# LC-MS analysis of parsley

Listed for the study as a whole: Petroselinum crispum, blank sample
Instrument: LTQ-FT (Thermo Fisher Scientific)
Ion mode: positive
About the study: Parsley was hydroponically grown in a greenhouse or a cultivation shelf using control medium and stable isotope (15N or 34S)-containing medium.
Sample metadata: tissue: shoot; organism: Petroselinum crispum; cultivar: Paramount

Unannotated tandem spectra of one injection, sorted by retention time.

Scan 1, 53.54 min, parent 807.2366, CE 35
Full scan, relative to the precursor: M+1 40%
<peak_mz>271.0869 433.1603 475.1354 519.1412 520.1377 559.2502</peak_mz>
<h>79 9 3 100 4 7</h>

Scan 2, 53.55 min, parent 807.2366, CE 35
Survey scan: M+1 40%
<peak_mz>271.1091 433.1501 475.1947 519.1472 520.1273 559.2996</peak_mz>
<h>67 9 3 100 6 6</h>

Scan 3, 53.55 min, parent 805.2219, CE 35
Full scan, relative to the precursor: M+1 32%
<peak_mz>271.0508 433.1486 519.1510 557.2405</peak_mz>
<h>70 10 100 6</h>

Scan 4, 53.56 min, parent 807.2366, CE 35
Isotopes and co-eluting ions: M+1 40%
<peak_mz>271.0943 272.1004 273.0346 433.1168 434.1163 435.2109 519.1901 520.2013 521.2000 559.2861 560.2361 561.3016 723.2038 791.3915</peak_mz>
<h>90 58 21 7 7 6 62 100 68 4 8 6 4 5</h>

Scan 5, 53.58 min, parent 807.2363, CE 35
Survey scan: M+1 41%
<peak_mz>271.0891 433.2023 519.1790 559.2629</peak_mz>
<h>65 8 100 6</h>

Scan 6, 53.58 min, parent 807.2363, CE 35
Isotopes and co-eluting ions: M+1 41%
<peak_mz>271.1002 272.0681 273.0811 433.1582 434.1651 435.2443 476.3127 519.1417 520.1723 521.2214 560.3373 561.3709 723.3157 791.1766</peak_mz>
<h>87 64 25 7 9 4 4 58 100 78 10 8 4 3</h>

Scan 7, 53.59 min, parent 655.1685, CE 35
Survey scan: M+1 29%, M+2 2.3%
<peak_mz>207.0297 271.1714 272.0622 273.1742 274.1581 287.0676 329.2032 351.1707 369.0586 395.2070 431.2227 449.0905 479.3484 521.1938 522.2407 636.4882 637.2585</peak_mz>
<h>78 10 13 8 5 84 15 5 100 7 3 4 23 5 16 8 16</h>

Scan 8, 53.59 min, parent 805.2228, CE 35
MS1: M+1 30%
<peak_mz>271.0424 433.1852 519.1469 557.2065 719.2515</peak_mz>
<h>70 9 100 9 3</h>

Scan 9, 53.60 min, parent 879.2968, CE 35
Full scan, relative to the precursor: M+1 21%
<peak_mz>271.1072 433.2938 491.3878 519.1921 549.3358 613.3566 631.5336 744.3591 828.1103 833.7257 842.8925 848.7660 856.9737 860.6440 861.2689</peak_mz>
<h>52 5 3 100 7 16 6 3 4 3 4 4 5 14 47</h>

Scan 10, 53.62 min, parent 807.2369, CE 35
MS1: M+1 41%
<peak_mz>271.0343 272.0569 273.1908 433.1618 434.2103 435.1567 475.3049 519.1658 520.1660 521.1532 560.3447 561.2709 723.2820 791.2898</peak_mz>
<h>88 70 27 7 7 7 3 60 100 92 7 8 4 4</h>

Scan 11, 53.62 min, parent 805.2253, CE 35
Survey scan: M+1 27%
<peak_mz>271.1525 433.0768 519.2267 557.1210 673.4221 787.1861</peak_mz>
<h>68 6 100 6 3 6</h>

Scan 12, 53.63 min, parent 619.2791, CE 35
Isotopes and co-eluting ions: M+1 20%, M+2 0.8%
<peak_mz>271.1293 315.1494 329.1431 487.2313 600.7333 601.3848</peak_mz>
<h>8 5 11 4 12 100</h>

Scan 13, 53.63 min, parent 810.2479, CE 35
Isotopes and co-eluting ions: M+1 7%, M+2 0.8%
<peak_mz>271.0844 272.0813 273.1248 274.1141 433.1869 434.1931 435.1710 519.1601 520.1603 521.1401 522.2526 561.3511 790.9820 792.2750</peak_mz>
<h>64 50 33 4 4 6 7 33 63 100 27 6 4 4</h>

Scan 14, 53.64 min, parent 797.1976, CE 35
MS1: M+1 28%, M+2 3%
<peak_mz>271.0782 433.1702 475.1347 519.1031 549.2888 651.1871 711.2820 779.4128</peak_mz>
<h>78 6 4 100 4 4 3 3</h>

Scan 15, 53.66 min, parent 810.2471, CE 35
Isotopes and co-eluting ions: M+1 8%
<peak_mz>271.0527 272.0766 273.1674 274.2101 433.0953 434.1132 435.1436 436.1964 519.2018 520.2758 521.1699 522.1434 560.2919 561.2641 562.2526 723.2133 791.1855</peak_mz>
<h>76 65 33 6 5 7 7 4 36 85 100 47 5 9 3 3 6</h>

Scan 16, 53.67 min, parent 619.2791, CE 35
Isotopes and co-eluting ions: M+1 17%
<peak_mz>271.1857 315.3381 329.2980 487.1805 601.2859</peak_mz>
<h>10 4 10 8 100</h>

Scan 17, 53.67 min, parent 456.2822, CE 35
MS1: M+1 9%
<peak_mz>144.1171 237.2012 265.3029 286.8555 309.1410 344.1756 350.3608 372.8372 375.0828 399.0757 407.1527 412.4096 413.6696 424.2806 438.0471 439.1002 447.2882</peak_mz>
<h>10 8 18 9 6 9 8 6 8 8 10 14 8 11 100 36 19</h>

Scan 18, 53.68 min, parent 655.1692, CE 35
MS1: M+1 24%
<peak_mz>207.1145 208.0760 271.0081 272.0939 273.0038 287.1600 288.1361 329.2329 330.2172 369.0692 370.1147 395.1558 396.2014 413.3422 418.9757 431.3331 449.2698 474.4678 479.3414 480.3542 518.3561 523.4016 568.3013 612.4648 620.3314 624.3546 637.6682 638.4953</peak_mz>
<h>100 22 8 7 5 96 58 22 22 83 56 4 8 4 6 5 6 3 58 17 7 5 3 5 9 4 39 12</h>

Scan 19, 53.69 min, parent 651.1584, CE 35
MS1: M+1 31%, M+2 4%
<peak_mz>271.1014 272.1462 433.1549 475.2397 519.1852 520.2435 565.1217</peak_mz>
<h>100 13 5 4 67 16 7</h>

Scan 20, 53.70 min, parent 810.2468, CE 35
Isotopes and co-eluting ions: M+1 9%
<peak_mz>271.0710 272.1367 273.1639 274.1713 433.1795 434.0765 435.2070 436.1511 476.1965 477.1948 503.1486 519.1698 520.2589 521.1758 522.1828 559.2979 560.2828 561.2597 562.3461 723.2120 724.3364 792.2665</peak_mz>
<h>84 87 44 15 4 9 8 4 3 3 4 43 91 100 69 4 6 12 5 4 3 8</h>

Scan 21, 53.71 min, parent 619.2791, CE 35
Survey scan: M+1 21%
<peak_mz>271.1486 329.2181 443.2085 487.2929 575.2936 583.3909 601.2613</peak_mz>
<h>12 10 3 6 7 3 100</h>

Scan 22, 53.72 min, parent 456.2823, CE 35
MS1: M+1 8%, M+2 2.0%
<peak_mz>226.1456 265.1056 271.1432 272.1415 305.7517 307.7057 350.6599 351.3859 352.2354 392.4776 408.3826 410.0137 411.2660 414.9244 427.9679 438.1902 442.2756</peak_mz>
<h>9 17 19 11 32 15 11 11 15 10 40 26 9 32 27 100 11</h>

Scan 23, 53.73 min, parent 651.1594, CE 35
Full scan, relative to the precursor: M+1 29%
<peak_mz>271.1182 272.1005 433.1136 475.1542 519.1875 520.2193 565.1896</peak_mz>
<h>100 14 5 4 69 17 8</h>

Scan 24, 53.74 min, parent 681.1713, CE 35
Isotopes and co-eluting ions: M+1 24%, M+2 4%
<peak_mz>286.1782 301.2031 463.1130 505.1278 549.1844 595.1364</peak_mz>
<h>10 100 5 3 52 7</h>

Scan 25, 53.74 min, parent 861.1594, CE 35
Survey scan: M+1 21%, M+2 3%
<peak_mz>312.9973 342.1542 475.2096 486.0204 487.2996 498.1728 499.1718 505.2325 528.1531 529.0868 540.2351 572.1161 573.1096 576.5481 582.0019 583.2257 594.0538 655.0101 668.1951 669.1492 728.3124 756.2705 757.1419 774.2361 775.2803 816.2927 842.1674 843.1990</peak_mz>
<h>31 13 10 18 11 61 9 14 14 24 13 27 31 11 20 12 10 22 15 9 10 21 11 72 100 13 65 91</h>

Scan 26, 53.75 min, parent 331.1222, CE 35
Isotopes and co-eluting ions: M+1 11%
<peak_mz>191.1397 209.1214 243.0724 267.0784 285.1458 313.0738</peak_mz>
<h>3 10 4 10 100 61</h>

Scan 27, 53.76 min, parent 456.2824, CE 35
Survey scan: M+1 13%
<peak_mz>265.1786 294.1130 299.3269 301.1839 304.0445 310.2981 323.3496 335.1609 354.2975 379.4499 410.2986 412.2237 413.3127 414.4790 415.2585 437.2791 438.3181 439.2343 447.0097</peak_mz>
<h>7 6 5 5 9 4 5 8 5 6 6 20 6 7 10 5 100 5 18</h>

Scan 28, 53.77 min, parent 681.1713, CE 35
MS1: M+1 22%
<peak_mz>286.1181 301.1346 463.1558 505.1773 549.1501 595.0601</peak_mz>
<h>9 100 6 3 48 5</h>

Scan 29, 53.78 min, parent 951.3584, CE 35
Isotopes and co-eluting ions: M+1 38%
<peak_mz>286.8874 475.2036 519.2956 577.5864 586.3258 645.2084 657.5800 684.3004 685.6373 703.2435 713.0026 756.0847 777.6612 872.6254 919.2370 932.4511 933.3116</peak_mz>
<h>3 5 100 7 7 3 6 7 6 5 4 9 6 4 6 4 98</h>

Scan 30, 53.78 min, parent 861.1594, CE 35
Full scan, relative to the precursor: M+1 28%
<peak_mz>313.2780 325.0707 343.1098 439.2382 469.0637 486.3090 487.0893 498.1296 499.2254 505.1486 529.1118 540.2286 541.4151 572.1336 573.2056 581.8892 583.0076 591.1443 594.1098 655.0775 668.0593 728.2689 774.1700 775.1496 816.3423 817.2027 842.1093 843.1791</peak_mz>
<h>14 13 12 9 8 13 13 43 19 12 42 7 7 20 19 19 13 8 8 12 10 8 79 100 19 35 43 77</h>

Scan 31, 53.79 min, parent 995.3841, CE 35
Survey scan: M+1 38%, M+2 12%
<peak_mz>432.9711 519.1609 747.3778 977.5754</peak_mz>
<h>8 100 16 4</h>

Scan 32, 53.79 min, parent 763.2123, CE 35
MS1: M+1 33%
<peak_mz>271.1741 433.1597 497.2407 515.2797 519.2195 677.2272 745.4019</peak_mz>
<h>35 6 5 6 100 4 5</h>

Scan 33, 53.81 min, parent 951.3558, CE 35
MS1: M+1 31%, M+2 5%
<peak_mz>271.0692 303.2867 371.3204 385.2098 435.3747 513.5244 519.2542 520.3354 543.1495 591.2525 611.7521 775.1262 818.8344 893.3393 907.3669 919.4874 924.3676 932.0834 933.3101</peak_mz>
<h>4 3 3 4 3 3 60 5 5 5 4 4 4 3 5 7 5 13 100</h>

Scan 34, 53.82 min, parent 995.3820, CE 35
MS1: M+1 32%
<peak_mz>313.2034 433.1088 519.2423 747.4377 933.5084 977.3093</peak_mz>
<h>3 5 100 9 4 10</h>

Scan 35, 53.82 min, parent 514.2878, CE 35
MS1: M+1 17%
<peak_mz>235.2702 268.0264 272.1926 281.3120 294.8432 301.1346 307.8189 331.3126 347.2787 367.4548 429.3516 440.0358 452.4775 460.3878 468.4518 470.4892 471.9241 476.3036 486.9105 489.3963 490.4652 496.0898 497.2924</peak_mz>
<h>16 25 14 15 32 14 28 18 21 57 21 21 21 41 32 34 32 23 20 14 23 100 19</h>

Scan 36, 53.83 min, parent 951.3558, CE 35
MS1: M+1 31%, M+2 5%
<peak_mz>271.1101 379.4262 426.1182 464.3904 519.2762 520.2884 580.7125 606.4113 667.3600 716.5577 720.1808 728.8654 770.8919 772.0883 786.2207 866.5003 916.2918 933.4080 934.3828</peak_mz>
<h>9 4 6 5 67 4 6 4 9 8 4 4 5 4 4 3 11 100 67</h>

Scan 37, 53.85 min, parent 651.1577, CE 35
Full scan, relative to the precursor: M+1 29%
<peak_mz>271.1138 433.2133 475.2006 519.1498 565.0919</peak_mz>
<h>100 5 4 66 6</h>

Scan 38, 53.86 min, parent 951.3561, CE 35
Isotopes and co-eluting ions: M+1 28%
<peak_mz>271.2216 313.3557 519.2274 663.3001 685.4821 788.5353 878.0411 890.4045 900.3992 933.1603</peak_mz>
<h>8 3 25 5 4 3 6 3 4 100</h>

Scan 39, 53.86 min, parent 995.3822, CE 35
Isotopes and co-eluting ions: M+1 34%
<peak_mz>433.2593 519.2078 747.4492 977.4604</peak_mz>
<h>6 100 13 6</h>

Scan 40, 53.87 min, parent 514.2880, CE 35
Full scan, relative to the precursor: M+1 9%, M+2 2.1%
<peak_mz>202.8646 234.9162 283.1064 285.1767 295.2272 320.8937 347.0476 351.9789 358.2156 364.8160 396.0438 412.3207 423.0058 434.2238 436.1718 438.5325 440.2928 441.0919 452.1728 454.2380 470.2971 472.4878 478.4086 484.1937 495.4540 496.4226 497.6882 500.1946</peak_mz>
<h>25 8 9 11 14 10 14 19 7 19 11 15 20 10 10 12 10 50 6 15 16 8 6 11 14 100 17 10</h>

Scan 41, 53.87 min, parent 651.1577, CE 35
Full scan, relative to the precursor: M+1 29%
<peak_mz>271.0812 272.1185 273.1951 433.2540 434.2411 435.1735 476.2119 477.2936 519.3739 520.1902 521.2206 566.1713 567.2964 634.3124 635.2331</peak_mz>
<h>100 90 32 4 6 3 4 4 26 75 64 7 6 4 5</h>

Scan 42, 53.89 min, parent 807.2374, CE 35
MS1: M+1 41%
<peak_mz>271.0892 433.2126 475.2523 519.1645 559.2247</peak_mz>
<h>80 9 3 100 6</h>

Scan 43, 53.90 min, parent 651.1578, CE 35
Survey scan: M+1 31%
<peak_mz>271.0727 433.1317 475.2145 519.1761 565.1044</peak_mz>
<h>100 5 3 64 6</h>

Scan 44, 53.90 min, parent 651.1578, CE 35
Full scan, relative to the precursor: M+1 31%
<peak_mz>271.1283 272.1437 273.1829 404.1888 434.1462 435.2645 476.1461 519.1595 520.1514 521.2502 566.0876 567.2184 634.2047</peak_mz>
<h>100 80 29 3 5 5 4 21 76 42 8 6 5</h>

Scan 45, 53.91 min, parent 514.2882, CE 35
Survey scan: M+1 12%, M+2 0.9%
<peak_mz>172.0658 239.1290 308.1928 310.3372 317.1755 340.0327 367.3299 392.8553 412.3448 423.2099 454.0541 469.7087 478.2763 478.8881 484.5074 487.5067 495.1243 496.3200 498.3046</peak_mz>
<h>13 50 38 21 28 42 55 40 54 70 26 94 34 19 17 21 23 100 65</h>

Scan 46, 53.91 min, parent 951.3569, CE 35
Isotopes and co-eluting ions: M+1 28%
<peak_mz>271.1650 434.1491 519.2426 520.2773 551.3150 569.3871 685.3629 758.5588 786.1124 788.9429 818.4475 875.3636 891.7830 914.3458 933.3224 934.3334</peak_mz>
<h>11 4 57 4 3 4 10 4 3 6 3 3 5 3 100 43</h>

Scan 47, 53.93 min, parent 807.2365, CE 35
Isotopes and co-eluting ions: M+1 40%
<peak_mz>271.0744 433.2222 475.2857 519.1649 559.3023</peak_mz>
<h>78 10 3 100 7</h>

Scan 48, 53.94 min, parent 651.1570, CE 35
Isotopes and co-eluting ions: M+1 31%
<peak_mz>271.0926 433.1078 475.2138 519.1561 565.1766</peak_mz>
<h>100 5 3 65 5</h>

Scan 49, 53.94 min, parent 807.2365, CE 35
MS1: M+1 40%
<peak_mz>271.1133 433.1407 475.1981 519.1688 559.3318</peak_mz>
<h>72 8 3 100 7</h>

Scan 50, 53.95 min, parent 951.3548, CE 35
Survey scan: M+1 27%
<peak_mz>426.2098 475.4847 519.0931 520.0464 571.6603 626.0504 635.0285 667.5759 685.3481 848.2309 908.2277 915.4916 922.0446 930.6824 933.1791 934.2344</peak_mz>
<h>5 3 92 21 5 3 3 4 14 4 5 16 3 3 100 60</h>

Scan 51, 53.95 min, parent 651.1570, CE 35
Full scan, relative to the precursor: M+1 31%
<peak_mz>271.1356 272.1049 273.1725 434.2133 476.2462 519.3683 520.1503 521.2741 566.1994 567.2569 634.3480</peak_mz>
<h>100 80 21 6 4 34 71 37 8 6 5</h>
